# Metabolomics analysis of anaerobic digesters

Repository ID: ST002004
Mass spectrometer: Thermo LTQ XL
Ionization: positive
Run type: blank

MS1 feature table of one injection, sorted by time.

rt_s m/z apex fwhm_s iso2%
413 326.067 8.2e3 6 -
413 468.388 6.8e3 6 -
413 164.124 6.2e3 8 -
414 358.367 6.1e4 20 -
414 286.121 1.4e4 19 -
414 146.094 8.9e3 7 -
414 102.074 7.7e3 20 -
414 81.044 7.6e3 14 -
414 164.079 6.9e3 34 -
414 258.279 6.0e3 9 -
415 268.097 1.8e4 9 -
415 325.072 1.5e4 22 -
415 411.321 9.8e3 28 -
415 77.004 6.4e3 10 -
415 195.087 6.1e3 12 -
416 275.241 5.8e3 6 -
418 330.336 6.8e4 22 -
418 290.268 2.7e4 19 -
418 153.089 1.2e4 10 -
418 310.091 5.9e3 4 -
419 329.324 9.1e3 26 -
419 244.291 6.9e3 8 -
419 326.305 6.9e3 7 -
419 89.079 6.8e3 18 -
419 193.142 6.4e3 15 -
420 242.284 3.5e5 14 -
420 268.103 1.5e4 26 -
420 83.060 8.5e3 31 -
420 304.299 7.6e3 15 -
421 114.091 2.1e4 39 -
423 117.113 2.2e4 44 -
423 56.049 7.6e3 14 -
423 288.118 7.6e3 6 -
423 261.130 6.4e3 13 -
423 166.116 6.3e3 15 -
424 60.044 3.1e5 7 -
424 274.274 1.1e5 26 -
424 328.321 3.6e4 27 -
424 243.287 3.5e4 18 -
424 316.321 8.5e3 17 -
